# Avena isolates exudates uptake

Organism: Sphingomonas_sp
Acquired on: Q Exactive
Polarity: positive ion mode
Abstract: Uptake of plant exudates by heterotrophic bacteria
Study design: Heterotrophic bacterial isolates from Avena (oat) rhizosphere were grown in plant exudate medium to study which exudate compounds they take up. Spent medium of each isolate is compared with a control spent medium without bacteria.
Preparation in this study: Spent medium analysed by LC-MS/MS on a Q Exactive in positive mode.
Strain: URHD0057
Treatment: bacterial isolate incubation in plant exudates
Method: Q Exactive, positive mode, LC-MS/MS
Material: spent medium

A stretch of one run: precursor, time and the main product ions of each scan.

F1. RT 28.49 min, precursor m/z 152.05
{152.048 : 100, 59.074 : 18, 58.066 : 15}

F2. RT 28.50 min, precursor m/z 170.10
{170.097 : 100, 92.050 : 4, 89.072 : 57, 83.086 : 4, 72.045 : 35}

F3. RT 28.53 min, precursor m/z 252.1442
{252.145 : 100, 241.988 : 2, 233.118 : 3, 136.062 : 3, 132.102 : 3, 118.893 : 2, 104.108 : 42, 98.985 : 50, 75.937 : 2, 69.035 : 3, 59.050 : 4}

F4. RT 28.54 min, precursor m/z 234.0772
{234.078 : 86, 212.834 : 3, 199.921 : 2, 193.950 : 2, 149.060 : 4, 144.993 : 100, 128.954 : 12, 112.074 : 37, 88.023 : 2, 67.016 : 2, 56.948 : 2}

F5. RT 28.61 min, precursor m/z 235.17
{235.170 : 100, 212.828 : 3, 179.107 : 4, 146.989 : 4, 145.997 : 3, 144.993 : 59, 128.954 : 24, 112.074 : 13, 73.898 : 2, 57.071 : 2, 57.026 : 2}

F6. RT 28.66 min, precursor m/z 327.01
{280.978 : 3, 251.001 : 24, 248.865 : 2, 174.993 : 50, 164.029 : 2, 141.018 : 2, 121.988 : 3, 98.985 : 100, 55.981 : 2, 51.945 : 2}

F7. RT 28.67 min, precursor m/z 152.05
{152.048 : 100, 59.074 : 20, 58.066 : 13}

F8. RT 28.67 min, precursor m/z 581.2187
{581.216 : 20, 416.196 : 4, 318.212 : 4, 302.104 : 100, 243.985 : 4, 180.099 : 4, 144.993 : 20, 140.103 : 4, 124.048 : 4, 104.892 : 3, 74.992 : 4}

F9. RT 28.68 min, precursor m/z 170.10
{170.097 : 100, 89.072 : 63, 83.087 : 4, 72.045 : 25}

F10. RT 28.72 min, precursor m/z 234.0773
{234.078 : 66, 151.941 : 2, 149.060 : 3, 144.994 : 100, 128.954 : 8, 112.074 : 29, 88.023 : 1, 57.071 : 1}

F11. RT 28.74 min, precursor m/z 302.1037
{302.105 : 100, 180.101 : 20, 144.994 : 67, 113.061 : 30, 72.082 : 24}

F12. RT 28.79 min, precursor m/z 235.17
{235.170 : 100, 212.839 : 3, 206.957 : 3, 179.107 : 6, 146.989 : 6, 145.996 : 4, 144.994 : 74, 128.954 : 16, 112.074 : 16, 90.019 : 2, 88.022 : 2, 57.071 : 2}

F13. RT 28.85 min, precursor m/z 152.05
{152.048 : 100, 134.112 : 1, 134.060 : 1, 59.074 : 17, 58.066 : 13}

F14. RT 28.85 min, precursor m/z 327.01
{251.000 : 12, 174.993 : 39, 141.032 : 2, 98.985 : 100, 57.979 : 2, 52.011 : 2}

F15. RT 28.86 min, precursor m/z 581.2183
{581.219 : 30, 462.215 : 3, 446.268 : 4, 381.050 : 3, 303.108 : 4, 302.104 : 100, 273.939 : 4, 184.970 : 4, 180.099 : 4, 144.994 : 24, 113.060 : 6, 72.082 : 4, 60.982 : 3}

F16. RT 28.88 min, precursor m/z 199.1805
{199.181 : 73, 195.022 : 2, 175.986 : 3, 154.134 : 3, 117.103 : 2, 111.118 : 30, 100.076 : 35, 95.061 : 2, 74.097 : 100, 72.045 : 2, 69.071 : 27}

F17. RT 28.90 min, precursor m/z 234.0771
{234.078 : 66, 212.834 : 2, 208.778 : 1, 205.122 : 2, 144.994 : 100, 128.954 : 3, 112.074 : 26, 88.022 : 2, 83.093 : 1}

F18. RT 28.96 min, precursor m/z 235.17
{235.170 : 100, 229.279 : 3, 212.833 : 3, 191.132 : 2, 190.015 : 3, 179.107 : 3, 146.989 : 9, 145.996 : 12, 144.994 : 75, 128.954 : 18, 112.074 : 21, 57.071 : 2, 56.071 : 2}

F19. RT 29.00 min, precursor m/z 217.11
{217.107 : 100, 200.857 : 7, 199.098 : 10, 178.831 : 7, 176.962 : 7, 173.081 : 71, 155.070 : 56, 144.993 : 53, 111.045 : 31}

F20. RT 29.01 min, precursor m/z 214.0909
{214.091 : 100, 150.167 : 3, 88.077 : 23, 74.097 : 5}

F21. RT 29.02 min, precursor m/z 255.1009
{255.102 : 79, 168.070 : 74, 98.985 : 14, 88.040 : 100}

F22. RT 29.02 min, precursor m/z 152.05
{152.048 : 100, 110.975 : 1, 89.061 : 1, 59.074 : 21, 58.066 : 16}

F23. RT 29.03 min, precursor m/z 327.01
{251.001 : 12, 179.899 : 2, 177.806 : 3, 174.993 : 47, 98.985 : 100}

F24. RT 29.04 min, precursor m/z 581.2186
{581.214 : 25, 303.107 : 5, 302.104 : 100, 246.180 : 3, 241.917 : 3, 180.101 : 5, 157.173 : 3, 144.993 : 18, 113.060 : 4, 72.082 : 6, 69.988 : 3}

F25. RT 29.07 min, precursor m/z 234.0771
{234.078 : 65, 215.234 : 1, 212.827 : 1, 170.821 : 1, 166.179 : 1, 145.997 : 2, 144.993 : 100, 128.954 : 3, 112.074 : 31, 61.890 : 1}

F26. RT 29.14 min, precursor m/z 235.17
{235.170 : 100, 186.870 : 3, 179.107 : 4, 146.989 : 9, 145.997 : 12, 144.994 : 85, 128.954 : 15, 125.092 : 2, 113.077 : 4, 112.074 : 25, 83.012 : 2, 66.966 : 2, 57.071 : 2}

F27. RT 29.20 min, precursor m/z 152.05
{152.048 : 100, 88.113 : 1, 88.107 : 1, 87.904 : 1, 59.074 : 20, 58.066 : 13, 52.944 : 1}

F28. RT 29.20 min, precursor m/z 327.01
{259.319 : 3, 251.001 : 15, 174.993 : 44, 98.985 : 100, 87.057 : 2, 69.985 : 2}

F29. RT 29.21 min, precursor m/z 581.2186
{581.222 : 24, 529.913 : 3, 354.822 : 2, 303.106 : 3, 302.104 : 100, 212.837 : 3, 182.817 : 3, 180.100 : 5, 144.994 : 20, 113.061 : 5, 72.082 : 2}

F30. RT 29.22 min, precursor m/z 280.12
{280.123 : 42, 257.968 : 11, 191.768 : 5, 161.129 : 5, 150.027 : 12, 149.024 : 100, 113.060 : 88, 57.071 : 16}

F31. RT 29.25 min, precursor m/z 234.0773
{234.078 : 85, 149.061 : 2, 145.997 : 2, 144.994 : 100, 128.954 : 2, 112.074 : 30, 102.868 : 1, 61.001 : 1}

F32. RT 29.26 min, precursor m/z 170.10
{170.097 : 100, 114.962 : 2, 102.011 : 2, 89.072 : 64, 83.087 : 8, 72.045 : 30, 62.998 : 2}

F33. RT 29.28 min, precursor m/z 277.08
{277.084 : 100, 190.051 : 15, 180.152 : 6, 155.080 : 29, 144.993 : 57, 112.074 : 15, 96.866 : 7, 84.972 : 6, 74.967 : 6, 72.082 : 10}

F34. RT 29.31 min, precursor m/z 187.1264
{187.127 : 93, 182.033 : 3, 181.029 : 26, 164.022 : 3, 163.019 : 32, 149.111 : 2, 142.068 : 2, 138.055 : 2, 130.939 : 3, 128.876 : 2, 105.049 : 3, 88.022 : 100, 83.086 : 19, 59.991 : 2, 57.071 : 1}

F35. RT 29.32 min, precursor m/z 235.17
{235.170 : 100, 206.075 : 3, 179.108 : 3, 163.003 : 2, 146.989 : 9, 145.997 : 10, 144.994 : 98, 128.954 : 10, 112.074 : 26, 108.144 : 2}

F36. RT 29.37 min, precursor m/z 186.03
{181.029 : 91, 164.022 : 1, 163.916 : 1, 163.019 : 100, 162.035 : 2, 144.066 : 2, 139.018 : 2, 138.055 : 3, 130.939 : 2, 126.055 : 2, 121.008 : 2, 105.049 : 2, 94.082 : 1, 88.022 : 31, 83.086 : 2}

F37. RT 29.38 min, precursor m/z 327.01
{251.001 : 10, 174.993 : 47, 98.985 : 100}

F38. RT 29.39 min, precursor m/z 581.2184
{581.221 : 23, 546.863 : 2, 306.982 : 2, 306.815 : 2, 303.106 : 3, 302.104 : 100, 204.236 : 2, 180.100 : 10, 144.994 : 26, 113.060 : 11, 72.082 : 4}

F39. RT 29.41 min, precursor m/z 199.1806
{199.182 : 58, 175.986 : 3, 154.134 : 4, 117.855 : 2, 111.118 : 24, 100.076 : 27, 95.061 : 2, 83.087 : 4, 81.973 : 2, 79.098 : 1, 74.097 : 100, 72.046 : 2, 71.050 : 2, 69.071 : 18, 61.941 : 1, 60.082 : 2}

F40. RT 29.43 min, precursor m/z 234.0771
{234.078 : 77, 164.093 : 1, 163.005 : 1, 149.060 : 1, 144.994 : 100, 131.173 : 1, 131.084 : 1, 112.074 : 32, 106.094 : 1, 99.915 : 1}

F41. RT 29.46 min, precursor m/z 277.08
{277.084 : 100, 212.839 : 6, 190.052 : 11, 155.080 : 28, 144.993 : 61, 112.074 : 29, 95.864 : 5, 72.082 : 13, 50.924 : 4}

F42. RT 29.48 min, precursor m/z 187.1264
{187.127 : 85, 182.033 : 7, 181.029 : 26, 164.022 : 3, 163.019 : 37, 142.069 : 7, 139.019 : 3, 138.055 : 2, 130.939 : 4, 105.049 : 2, 88.022 : 100, 83.087 : 13, 51.003 : 1}

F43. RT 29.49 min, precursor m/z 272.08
{272.081 : 100, 167.061 : 7, 166.054 : 51, 150.916 : 6, 130.123 : 68, 97.027 : 6, 88.077 : 8, 86.972 : 6, 78.058 : 5, 58.066 : 67, 51.059 : 4}

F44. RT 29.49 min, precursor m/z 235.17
{235.170 : 100, 179.107 : 5, 146.989 : 13, 145.997 : 14, 144.993 : 85, 130.037 : 2, 128.954 : 9, 112.074 : 31, 111.080 : 2, 85.883 : 2, 57.925 : 2}

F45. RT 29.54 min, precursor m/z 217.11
{217.107 : 100, 199.097 : 8, 181.024 : 6, 173.082 : 66, 155.070 : 48, 144.994 : 24, 111.045 : 15, 98.935 : 6, 73.902 : 6}

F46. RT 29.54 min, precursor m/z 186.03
{182.033 : 2, 181.029 : 85, 164.022 : 2, 163.019 : 100, 145.008 : 2, 144.066 : 2, 144.025 : 1, 139.018 : 2, 138.055 : 5, 130.939 : 1, 121.008 : 5, 116.944 : 1, 88.022 : 26, 83.087 : 2}

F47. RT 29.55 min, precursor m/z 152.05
{152.048 : 100, 135.117 : 1, 111.080 : 1, 109.066 : 1, 89.060 : 1, 83.932 : 1, 59.074 : 20, 58.066 : 15}

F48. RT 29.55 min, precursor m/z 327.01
{251.001 : 13, 174.993 : 40, 122.100 : 2, 98.985 : 100, 89.972 : 2, 86.018 : 2, 54.007 : 2, 50.990 : 2}

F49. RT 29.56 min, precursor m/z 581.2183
{581.219 : 28, 329.254 : 3, 320.058 : 2, 303.105 : 5, 302.104 : 100, 180.100 : 9, 144.993 : 24, 132.096 : 2, 128.073 : 2, 113.061 : 12, 72.082 : 4}

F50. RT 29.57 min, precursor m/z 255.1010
{255.102 : 87, 168.070 : 62, 103.135 : 4, 98.985 : 9, 88.040 : 100}

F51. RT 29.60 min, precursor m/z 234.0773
{234.078 : 75, 163.004 : 2, 155.806 : 1, 149.060 : 1, 145.996 : 1, 144.994 : 100, 128.954 : 2, 123.875 : 1, 112.074 : 32}
